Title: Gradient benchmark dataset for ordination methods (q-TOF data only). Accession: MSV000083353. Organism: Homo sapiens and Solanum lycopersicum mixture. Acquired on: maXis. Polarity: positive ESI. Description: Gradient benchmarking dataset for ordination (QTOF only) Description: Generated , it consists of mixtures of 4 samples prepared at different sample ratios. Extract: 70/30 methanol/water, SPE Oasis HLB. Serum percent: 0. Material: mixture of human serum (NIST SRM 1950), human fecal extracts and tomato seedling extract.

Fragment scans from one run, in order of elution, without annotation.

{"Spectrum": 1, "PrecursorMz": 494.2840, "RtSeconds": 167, "peaks": [[133.101, 6], [161.133, 10], [184.081, 6], [256.214, 6], [273.223, 11], [274.224, 20], [275.231, 9], [336.102, 6], [368.338, 9], [396.324, 20], [398.343, 11], [414.335, 100], [415.337, 25], [416.344, 6]]}

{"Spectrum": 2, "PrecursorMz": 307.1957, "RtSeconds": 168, "peaks": [[105.068, 4], [108.080, 6], [122.095, 77], [123.098, 8], [126.090, 5], [136.111, 7], [164.106, 14], [165.093, 4], [180.101, 5], [182.117, 100], [183.120, 11], [247.180, 11], [248.181, 4]]}

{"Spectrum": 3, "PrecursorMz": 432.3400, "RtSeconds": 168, "peaks": [[147.115, 6], [161.132, 26], [162.134, 5], [255.209, 30], [256.211, 5], [273.221, 70], [274.223, 8], [414.264, 5], [414.335, 100], [415.339, 33], [432.344, 10]]}

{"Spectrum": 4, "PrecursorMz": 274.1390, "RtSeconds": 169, "peaks": [[115.053, 44], [119.047, 9], [123.043, 18], [133.064, 24], [143.048, 18], [147.041, 34], [152.104, 12], [153.020, 28], [160.108, 7], [161.058, 26], [171.043, 20], [189.054, 100], [190.058, 13], [274.142, 9]]}

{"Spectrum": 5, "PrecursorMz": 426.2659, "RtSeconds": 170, "peaks": [[122.094, 6], [126.087, 4], [180.100, 5], [272.149, 10], [300.185, 12], [301.190, 100], [302.194, 13]]}

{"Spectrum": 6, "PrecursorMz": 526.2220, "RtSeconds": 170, "peaks": [[107.048, 11], [153.050, 5], [156.070, 6], [180.102, 6], [235.107, 5], [236.105, 7], [250.116, 8], [367.142, 100], [368.148, 20], [395.138, 18], [444.383, 7], [445.389, 6], [480.233, 7], [526.229, 41]]}

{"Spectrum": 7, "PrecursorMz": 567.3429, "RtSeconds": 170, "peaks": [[126.088, 12], [245.161, 10], [257.162, 19], [299.176, 33], [300.183, 61], [301.184, 14], [424.257, 100], [425.266, 23], [548.261, 10], [549.345, 55], [550.345, 22], [564.351, 10], [565.282, 12], [565.362, 28]]}

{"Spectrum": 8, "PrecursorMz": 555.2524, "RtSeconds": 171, "peaks": [[181.097, 24], [189.102, 23], [191.072, 25], [197.104, 46], [198.113, 32], [213.135, 43], [271.095, 24], [297.121, 27], [438.240, 26], [482.228, 47], [496.239, 40], [511.255, 40], [537.256, 34], [553.238, 100]]}

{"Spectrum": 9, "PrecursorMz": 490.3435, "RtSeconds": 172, "peaks": [[135.079, 28], [147.079, 13], [147.117, 6], [149.095, 15], [161.132, 32], [255.210, 32], [256.214, 7], [273.220, 100], [274.224, 20], [383.294, 9], [395.293, 8], [412.320, 34], [413.323, 10], [443.314, 21]]}

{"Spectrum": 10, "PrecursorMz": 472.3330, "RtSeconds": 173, "peaks": [[135.079, 24], [147.080, 14], [147.116, 8], [149.095, 10], [161.132, 45], [162.135, 7], [255.212, 36], [256.213, 7], [273.221, 100], [274.223, 18], [383.293, 9], [412.319, 27], [413.324, 10], [443.318, 10]]}

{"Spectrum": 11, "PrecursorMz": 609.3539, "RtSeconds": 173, "peaks": [[126.086, 8], [180.101, 34], [194.117, 10], [303.170, 8], [359.111, 7], [359.197, 84], [360.197, 12], [466.214, 6], [482.143, 16], [483.150, 8], [484.281, 100], [485.280, 38], [486.298, 5], [607.249, 5]]}

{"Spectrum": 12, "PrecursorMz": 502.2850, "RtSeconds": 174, "peaks": [[345.143, 9], [377.151, 4], [382.347, 100], [383.348, 19]]}

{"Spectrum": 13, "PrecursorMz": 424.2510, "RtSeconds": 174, "peaks": [[225.140, 14], [227.154, 7], [241.166, 6], [285.159, 25], [299.175, 15], [300.182, 100], [301.186, 31], [424.257, 6]]}

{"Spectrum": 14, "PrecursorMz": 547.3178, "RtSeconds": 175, "peaks": [[227.154, 4], [299.175, 100], [300.182, 56], [301.189, 11], [422.238, 7], [423.251, 18], [424.257, 9]]}

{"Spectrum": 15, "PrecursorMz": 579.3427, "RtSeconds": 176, "peaks": [[299.174, 24], [300.184, 15], [394.214, 20], [408.224, 9], [422.242, 93], [423.248, 100], [424.258, 50], [425.259, 13], [436.174, 67], [437.176, 22], [454.188, 15], [547.326, 32], [548.332, 15], [579.346, 9]]}

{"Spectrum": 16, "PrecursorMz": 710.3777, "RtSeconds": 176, "peaks": [[180.100, 10], [293.131, 33], [343.169, 11], [458.264, 25], [460.219, 20], [461.225, 17], [583.347, 18], [584.354, 16], [585.310, 100], [586.312, 42], [587.321, 14], [707.437, 11], [708.374, 22], [708.429, 33]]}

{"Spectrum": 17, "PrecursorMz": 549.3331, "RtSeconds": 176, "peaks": [[166.085, 5], [299.174, 36], [300.179, 14], [301.191, 97], [302.194, 20], [424.259, 100], [425.262, 27], [426.274, 83], [427.278, 22]]}

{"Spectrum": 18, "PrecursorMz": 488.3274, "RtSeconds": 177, "peaks": [[147.080, 21], [161.131, 31], [255.209, 50], [271.205, 60], [273.220, 78], [383.294, 34], [410.304, 22], [412.321, 60], [413.325, 19], [428.313, 51], [430.329, 100], [431.336, 26], [472.340, 76], [473.345, 22]]}

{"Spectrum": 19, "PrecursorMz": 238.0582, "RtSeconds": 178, "peaks": [[102.044, 32], [128.059, 11], [129.042, 21], [137.014, 100], [139.011, 16], [142.064, 73], [143.072, 67], [165.011, 42], [166.014, 16], [167.007, 20], [170.061, 30], [171.061, 12], [178.041, 48], [206.036, 19]]}

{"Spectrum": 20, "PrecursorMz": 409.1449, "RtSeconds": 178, "peaks": [[165.009, 27], [170.059, 43], [206.036, 100], [208.034, 28], [208.060, 90], [220.051, 73], [222.050, 20], [232.052, 17], [238.063, 61], [248.047, 29], [260.047, 26], [294.089, 37], [334.083, 53], [377.125, 31]]}

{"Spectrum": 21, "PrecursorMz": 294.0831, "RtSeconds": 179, "peaks": [[140.048, 8], [149.013, 100], [151.012, 25], [157.086, 11], [170.059, 8], [177.006, 9], [184.074, 9], [185.080, 17], [192.056, 9], [220.052, 79], [221.054, 13], [222.049, 30], [248.047, 10], [250.043, 7]]}

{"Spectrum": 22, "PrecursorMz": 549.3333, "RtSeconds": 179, "peaks": [[299.175, 60], [300.182, 100], [301.186, 25], [424.259, 13], [425.266, 21], [426.271, 6]]}

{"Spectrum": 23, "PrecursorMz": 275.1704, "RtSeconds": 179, "peaks": [[110.059, 26], [136.072, 30], [164.072, 21], [197.107, 31], [198.114, 40], [211.123, 31], [212.130, 32], [225.138, 82], [226.145, 70], [227.153, 63], [239.154, 31], [240.160, 30], [241.169, 100], [271.142, 16]]}

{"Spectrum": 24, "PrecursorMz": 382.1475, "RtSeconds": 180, "peaks": [[182.049, 100], [183.050, 6], [194.049, 26], [250.112, 47], [251.116, 4]]}

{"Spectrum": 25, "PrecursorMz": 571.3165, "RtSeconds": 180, "peaks": [[299.138, 36], [299.175, 48], [300.183, 100], [301.185, 21], [321.157, 34], [322.164, 40], [323.170, 25], [425.264, 19], [446.243, 37], [447.244, 33], [448.257, 28], [466.234, 84], [549.343, 24], [571.325, 31]]}

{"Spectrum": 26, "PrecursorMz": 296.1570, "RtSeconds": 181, "peaks": [[115.055, 25], [126.090, 34], [149.012, 100], [197.105, 40], [211.123, 62], [212.131, 27], [214.107, 25], [220.051, 67], [222.048, 24], [227.113, 27], [239.119, 41], [240.128, 30], [264.129, 26], [271.143, 36]]}

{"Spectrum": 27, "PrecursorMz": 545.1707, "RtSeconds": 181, "peaks": [[299.175, 68], [300.183, 100], [389.103, 7], [424.257, 8], [425.263, 12], [509.159, 8]]}

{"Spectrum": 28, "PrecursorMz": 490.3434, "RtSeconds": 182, "peaks": [[121.064, 7], [161.096, 7], [161.132, 27], [165.090, 6], [255.210, 27], [273.221, 68], [274.224, 15], [383.295, 31], [384.298, 9], [412.321, 38], [413.323, 11], [430.331, 100], [431.335, 29], [472.342, 16]]}

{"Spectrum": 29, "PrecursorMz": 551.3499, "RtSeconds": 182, "peaks": [[299.175, 10], [300.182, 23], [301.190, 55], [302.193, 10], [426.274, 100], [427.278, 27], [549.344, 4]]}

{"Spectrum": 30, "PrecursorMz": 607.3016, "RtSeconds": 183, "peaks": [[168.101, 19], [180.102, 16], [299.140, 19], [301.154, 13], [315.050, 100], [316.054, 19], [348.206, 15], [406.211, 12], [421.236, 10], [464.218, 64], [465.224, 48], [466.229, 20], [480.128, 23], [589.299, 20]]}

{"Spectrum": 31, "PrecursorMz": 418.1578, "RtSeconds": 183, "peaks": [[107.048, 100], [123.080, 9], [130.064, 19], [171.120, 10], [180.104, 10], [188.068, 18], [206.086, 22], [236.114, 8], [255.214, 9], [264.124, 9], [295.147, 22], [384.324, 11], [398.342, 21], [416.353, 94]]}

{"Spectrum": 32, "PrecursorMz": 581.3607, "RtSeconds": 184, "peaks": [[257.162, 11], [269.078, 11], [299.176, 28], [300.183, 39], [329.186, 21], [363.227, 10], [394.210, 11], [408.223, 14], [422.244, 100], [423.248, 97], [424.258, 64], [425.260, 21], [547.327, 26], [549.343, 30]]}

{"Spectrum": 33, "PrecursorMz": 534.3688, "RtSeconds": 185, "peaks": [[121.063, 7], [161.132, 6], [255.210, 7], [281.225, 13], [299.237, 35], [300.240, 8], [317.247, 22], [427.321, 27], [428.324, 9], [456.347, 32], [457.350, 11], [474.357, 100], [475.361, 29], [516.368, 19]]}

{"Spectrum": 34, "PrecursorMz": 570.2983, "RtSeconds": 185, "peaks": [[161.132, 13], [255.211, 17], [273.222, 41], [274.223, 6], [383.294, 31], [384.299, 8], [412.318, 27], [413.323, 9], [430.331, 100], [431.337, 23], [472.341, 19], [490.353, 48], [491.355, 15], [510.289, 21]]}

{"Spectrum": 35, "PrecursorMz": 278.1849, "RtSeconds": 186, "peaks": [[91.052, 23], [105.068, 36], [117.068, 47], [129.068, 17], [155.085, 32], [178.077, 31], [179.084, 37], [191.085, 100], [192.090, 30], [203.085, 36], [204.092, 33], [205.101, 59], [218.108, 70], [233.132, 57]]}

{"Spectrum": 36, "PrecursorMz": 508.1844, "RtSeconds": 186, "peaks": [[133.063, 42], [151.075, 7], [153.054, 17], [156.082, 9], [165.053, 100], [166.058, 12], [189.129, 8], [202.112, 7], [232.093, 7], [279.122, 7], [285.112, 46], [286.115, 13], [303.124, 8], [489.365, 8]]}

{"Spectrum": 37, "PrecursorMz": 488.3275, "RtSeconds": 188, "peaks": [[135.080, 9], [161.094, 8], [161.132, 27], [255.209, 22], [271.206, 27], [273.221, 67], [274.226, 8], [383.295, 33], [384.297, 8], [412.321, 38], [413.325, 8], [430.331, 100], [431.336, 20], [472.342, 17]]}

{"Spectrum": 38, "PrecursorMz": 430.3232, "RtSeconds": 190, "peaks": [[112.075, 17], [161.132, 8], [271.207, 8], [273.220, 4], [412.320, 100], [413.324, 31], [414.333, 12]]}

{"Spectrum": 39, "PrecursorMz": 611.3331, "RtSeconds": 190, "peaks": [[108.080, 7], [126.091, 4], [150.090, 46], [166.087, 8], [168.101, 100], [169.104, 9], [180.101, 18], [233.165, 7], [275.176, 49], [276.177, 10], [287.137, 5], [293.186, 67], [294.187, 12]]}

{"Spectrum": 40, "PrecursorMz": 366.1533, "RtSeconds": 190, "peaks": [[182.049, 100], [183.054, 8], [194.049, 23], [250.112, 15], [251.113, 5]]}

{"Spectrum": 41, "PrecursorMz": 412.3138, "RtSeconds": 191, "peaks": [[95.082, 40], [112.074, 60], [158.080, 44], [161.134, 50], [187.153, 44], [209.133, 46], [211.147, 49], [213.163, 46], [255.210, 100], [271.209, 41], [273.223, 71], [394.315, 76], [395.321, 39], [410.307, 77]]}

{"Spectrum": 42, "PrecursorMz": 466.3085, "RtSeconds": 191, "peaks": [[159.117, 21], [199.148, 31], [209.132, 60], [211.147, 22], [213.164, 56], [225.162, 21], [227.144, 59], [227.179, 32], [229.157, 21], [319.240, 61], [337.252, 100], [338.257, 32], [412.284, 91], [413.286, 30]]}

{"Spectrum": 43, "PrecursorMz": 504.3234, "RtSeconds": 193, "peaks": [[100.039, 11], [149.097, 9], [161.133, 35], [179.068, 16], [192.100, 9], [193.083, 15], [255.210, 32], [256.213, 11], [273.221, 100], [274.224, 22], [426.296, 9], [444.311, 55], [445.313, 15], [486.324, 11]]}

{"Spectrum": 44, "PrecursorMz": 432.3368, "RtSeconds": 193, "peaks": [[112.075, 12], [140.106, 6], [159.114, 4], [161.131, 10], [162.128, 8], [255.212, 6], [271.204, 10], [273.222, 11], [412.319, 25], [413.323, 10], [414.337, 100], [415.341, 34], [430.332, 17]]}

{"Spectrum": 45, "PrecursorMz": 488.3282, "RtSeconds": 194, "peaks": [[121.063, 9], [161.096, 10], [161.132, 30], [165.091, 8], [271.206, 72], [272.210, 14], [381.279, 35], [382.281, 10], [410.305, 37], [411.307, 11], [428.316, 100], [429.319, 28], [430.330, 13], [470.329, 16]]}

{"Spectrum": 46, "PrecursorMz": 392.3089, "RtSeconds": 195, "peaks": [[95.083, 25], [109.099, 22], [133.101, 26], [147.115, 30], [149.130, 52], [159.118, 24], [161.133, 46], [215.179, 34], [247.169, 34], [261.186, 30], [275.200, 29], [357.281, 100], [358.280, 21], [374.308, 43]]}

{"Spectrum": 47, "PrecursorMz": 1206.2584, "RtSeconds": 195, "peaks": [[109.027, 10], [120.082, 11], [155.069, 100], [173.080, 14], [187.140, 10], [191.090, 18], [199.092, 15], [205.108, 11], [213.113, 12], [215.137, 92], [216.147, 12], [249.136, 12], [302.171, 33], [325.188, 12]]}

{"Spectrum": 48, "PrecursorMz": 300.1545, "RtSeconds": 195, "peaks": [[103.053, 5], [123.042, 5], [131.049, 9], [138.093, 6], [141.069, 83], [142.073, 10], [169.065, 100], [170.067, 11], [173.061, 6], [187.073, 19], [197.057, 21], [215.069, 18], [243.150, 5]]}

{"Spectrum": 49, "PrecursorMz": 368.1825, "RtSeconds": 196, "peaks": [[86.005, 20], [88.002, 11], [105.069, 11], [107.085, 13], [114.051, 10], [117.069, 19], [119.084, 16], [132.009, 100], [158.026, 11], [204.172, 13], [262.162, 37], [263.166, 11], [308.170, 40], [322.181, 42]]}

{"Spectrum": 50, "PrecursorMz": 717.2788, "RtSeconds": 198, "peaks": [[180.107, 50], [216.099, 39], [226.142, 41], [283.143, 29], [317.188, 25], [341.133, 30], [390.216, 31], [400.124, 27], [403.222, 28], [433.186, 27], [580.270, 100], [581.273, 55], [593.312, 29], [638.292, 31]]}

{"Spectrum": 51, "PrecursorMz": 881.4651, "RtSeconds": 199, "peaks": [[155.075, 60], [168.102, 34], [173.077, 28], [180.100, 56], [199.096, 28], [213.109, 37], [215.141, 30], [303.133, 29], [303.173, 28], [467.232, 30], [480.214, 31], [756.402, 100], [757.406, 39], [879.468, 75]]}

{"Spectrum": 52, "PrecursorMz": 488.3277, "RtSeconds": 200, "peaks": [[121.063, 8], [161.096, 7], [161.132, 25], [165.090, 7], [271.206, 70], [272.209, 13], [381.279, 32], [382.282, 9], [410.306, 38], [411.308, 11], [428.316, 100], [429.320, 28], [430.330, 12], [470.327, 14]]}

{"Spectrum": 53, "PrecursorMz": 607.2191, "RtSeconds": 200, "peaks": [[180.048, 4], [180.103, 5], [315.049, 100], [316.053, 16], [480.130, 12], [484.245, 12]]}

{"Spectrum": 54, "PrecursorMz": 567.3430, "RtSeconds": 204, "peaks": [[109.104, 8], [126.088, 6], [127.076, 6], [131.051, 5], [180.101, 100], [181.103, 17], [257.114, 5], [289.205, 6], [386.087, 5], [460.186, 6], [468.262, 6], [490.343, 6], [565.359, 12], [565.412, 6]]}

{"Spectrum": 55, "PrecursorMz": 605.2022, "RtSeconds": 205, "peaks": [[315.049, 15], [406.090, 4], [479.123, 5], [480.129, 100], [481.132, 26], [482.133, 4]]}

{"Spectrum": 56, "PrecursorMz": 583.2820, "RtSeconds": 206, "peaks": [[155.070, 16], [297.123, 13], [378.127, 11], [481.268, 11], [521.294, 36], [522.297, 21], [523.272, 100], [524.275, 42], [558.018, 21], [565.282, 68], [566.283, 33], [567.285, 18], [581.291, 16], [581.340, 11]]}

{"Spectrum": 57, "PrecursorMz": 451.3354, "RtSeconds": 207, "peaks": [[145.101, 25], [147.116, 14], [169.104, 17], [183.119, 21], [185.134, 17], [197.131, 20], [225.161, 16], [251.184, 16], [258.033, 26], [286.028, 100], [287.029, 14], [288.024, 47], [318.053, 16], [397.311, 46]]}

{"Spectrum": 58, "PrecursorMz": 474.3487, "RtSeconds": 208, "peaks": [[147.117, 6], [149.095, 21], [161.132, 31], [163.112, 10], [255.211, 29], [256.214, 6], [273.221, 100], [274.225, 19], [385.310, 27], [386.314, 8], [396.326, 16], [414.337, 92], [415.342, 26], [456.348, 10]]}

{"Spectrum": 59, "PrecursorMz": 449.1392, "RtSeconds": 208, "peaks": [[86.060, 14], [171.116, 7], [209.120, 4], [213.163, 7], [251.179, 4], [258.032, 11], [286.027, 100], [287.032, 17], [288.023, 27], [318.053, 17], [320.055, 5], [337.029, 6], [346.087, 4]]}

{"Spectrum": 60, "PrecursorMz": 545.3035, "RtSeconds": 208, "peaks": [[299.136, 16], [300.161, 10], [348.209, 19], [361.214, 12], [362.224, 13], [404.197, 11], [406.218, 32], [420.227, 73], [421.238, 100], [422.243, 83], [423.251, 25], [527.339, 10], [543.328, 25], [545.307, 22]]}
